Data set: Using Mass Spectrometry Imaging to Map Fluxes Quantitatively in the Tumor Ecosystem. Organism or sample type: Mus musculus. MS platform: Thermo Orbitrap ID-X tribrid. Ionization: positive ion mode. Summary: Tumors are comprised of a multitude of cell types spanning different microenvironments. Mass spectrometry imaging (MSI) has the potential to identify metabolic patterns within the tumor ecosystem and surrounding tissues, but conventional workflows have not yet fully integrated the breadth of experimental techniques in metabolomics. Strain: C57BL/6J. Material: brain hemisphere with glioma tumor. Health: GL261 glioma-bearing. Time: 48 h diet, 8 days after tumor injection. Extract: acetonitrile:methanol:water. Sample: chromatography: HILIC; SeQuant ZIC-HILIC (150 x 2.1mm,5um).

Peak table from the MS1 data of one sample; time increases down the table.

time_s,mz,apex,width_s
360,433.071,2.4e4,12
360,130.159,2.2e4,24
360,870.153,2.1e4,7
360,434.074,1.8e4,9
360,144.066,1.5e4,9
360,114.055,9.5e3,7
360,202.228,8.1e3,19
362,564.175,7.0e4,9
362,206.130,6.2e4,16
362,565.179,5.1e4,9
362,745.139,3.7e4,9
362,204.123,3.3e4,16
362,86.060,3.1e4,9
362,563.172,3.1e4,9
362,567.185,2.9e4,9
362,562.168,2.4e4,9
362,429.058,1.7e4,7
362,351.158,1.6e4,5
362,430.061,1.5e4,11
364,723.115,5.9e4,7
364,598.100,5.4e4,11
364,728.132,5.1e4,9
364,604.120,4.7e4,7
364,138.068,4.4e4,7
364,751.095,4.4e4,9
364,108.010,3.4e4,9
364,473.085,3.0e4,9
364,478.102,2.6e4,7
364,138.091,2.5e4,7
364,848.129,2.3e4,9
364,876.109,1.9e4,9
364,853.146,1.8e4,7
364,479.105,1.8e4,7
365,365.094,8.5e4,12
365,127.021,6.5e4,9
365,86.060,6.3e4,5
365,605.124,5.9e4,7
365,603.116,5.4e4,9
365,127.024,4.6e4,9
365,336.088,4.6e4,7
365,127.019,4.0e4,9
365,125.000,3.7e4,7
365,98.984,3.2e4,5
365,139.072,2.4e4,9
365,700.150,1.7e4,7
367,93.040,2.1e4,12
369,93.065,7.8e4,10
369,92.061,6.0e4,10
369,88.112,2.9e4,33
370,261.144,3.4e4,12
370,284.106,3.1e4,10
372,132.090,5.8e4,17
372,115.050,4.9e4,10
374,313.097,4.2e4,12
376,91.029,8.1e4,9
376,315.104,6.2e4,14
376,132.532,4.4e4,14
376,154.059,4.3e4,7
377,179.048,6.7e4,12
377,343.165,5.4e4,17
377,135.081,4.3e4,12
377,132.093,3.8e4,17
377,181.055,2.8e4,10
379,676.156,7.5e4,9
379,672.143,7.3e4,9
379,132.114,7.1e4,14
379,132.039,7.0e4,12
379,110.026,4.0e4,10
379,93.040,2.6e4,14
381,675.153,8.5e4,10
381,104.037,3.1e4,17
382,90.053,7.9e4,14
382,102.055,6.7e4,11
382,217.130,6.0e4,7
382,123.055,5.2e4,10
382,668.130,5.1e4,9
382,335.090,4.7e4,11
382,333.083,4.2e4,16
384,282.120,7.7e4,12
384,219.136,5.9e4,9
384,332.079,2.5e4,7
384,80.045,2.0e4,17
386,103.077,5.5e4,7
386,120.066,2.7e4,10
386,189.123,2.7e4,7
388,122.096,7.6e4,15
388,85.047,6.4e4,16
388,146.980,4.7e4,7
388,108.084,4.6e4,5
388,173.072,3.8e4,9
388,123.055,3.7e4,9
388,121.966,2.2e4,10
390,79.042,8.5e4,14
390,81.045,8.2e4,12
390,150.106,8.2e4,7
390,91.029,8.0e4,16
390,146.093,7.4e4,5
390,174.075,5.4e4,9
390,172.068,4.9e4,9
390,300.169,4.1e4,7
390,301.172,3.8e4,7
390,101.071,3.7e4,7
390,194.084,3.2e4,12
390,127.073,3.1e4,21
390,171.065,3.0e4,10
390,81.048,2.8e4,17
390,153.090,2.7e4,9
390,299.166,2.7e4,9
390,298.162,2.6e4,9
390,297.159,1.2e4,7
390,95.060,1.2e4,15
391,182.075,4.8e4,7
391,90.046,4.4e4,10
391,86.060,3.7e4,17
391,105.045,2.8e4,17
391,161.055,1.8e4,7
391,89.042,1.7e4,17
391,82.056,1.3e4,9
391,81.053,1.1e4,14
393,91.049,8.4e4,7
393,82.052,3.8e4,14
393,185.070,2.4e4,7
393,116.071,2.2e4,17
393,70.036,1.2e4,10
395,144.066,7.8e4,7
395,135.048,6.8e4,12
395,181.072,5.9e4,12
395,176.103,5.8e4,7
395,71.040,5.4e4,7
395,180.069,5.3e4,12
395,86.096,4.6e4,10
395,163.062,3.9e4,10
395,176.055,3.4e4,12
395,179.066,3.1e4,8
395,88.039,2.9e4,13
395,389.121,2.7e4,8
395,184.065,2.2e4,5
395,190.107,2.0e4,35
395,116.034,1.4e4,12
395,160.051,1.3e4,10
395,123.100,8.1e3,26
396,305.303,6.5e4,12
396,333.335,5.3e4,8
396,164.065,4.9e4,7
396,427.106,4.8e4,10
396,72.063,4.5e4,10
396,125.000,4.1e4,13
396,340.028,3.5e4,15
396,71.059,3.2e4,7
396,120.048,2.8e4,7
396,262.046,1.9e4,10
396,263.050,1.8e4,19
396,178.062,1.7e4,13
396,176.971,1.6e4,15
396,387.123,1.4e4,10
396,69.033,1.4e4,7
396,74.024,1.1e4,10
398,87.063,7.3e4,13
398,73.046,6.4e4,15
398,87.043,4.4e4,17
398,284.033,2.1e4,12
398,70.056,1.8e4,10
398,222.029,1.3e4,12
400,98.984,5.5e4,15
400,70.037,3.9e4,8
400,194.084,2.8e4,8
400,136.062,2.3e4,10
400,177.106,2.0e4,7
400,275.053,1.9e4,9
400,203.085,1.6e4,17
400,145.134,1.3e4,21
400,83.060,1.3e4,13
400,108.078,1.2e4,10
400,168.043,1.1e4,7
400,123.080,7.0e3,27
401,121.966,1.6e4,7
401,388.128,4.8e3,12
403,768.123,4.0e4,9
403,774.142,3.8e4,7
403,186.078,3.3e4,23
403,773.140,3.2e4,9
403,170.092,2.5e4,7
403,124.087,1.2e4,15
403,173.021,1.2e4,11
403,93.065,7.7e3,9
405,152.074,2.1e4,14
405,151.071,1.9e4,7
405,203.114,1.6e4,7
405,195.003,9.8e3,11
407,98.984,8.3e4,11
407,106.049,6.4e4,11
407,88.039,3.0e4,9
407,130.050,2.3e4,15
407,125.000,2.2e4,11
407,176.031,1.6e4,12
407,231.098,1.6e4,12
407,438.112,9.6e3,7
407,402.139,8.3e3,7
407,132.102,8.0e3,9
407,102.055,6.5e3,18
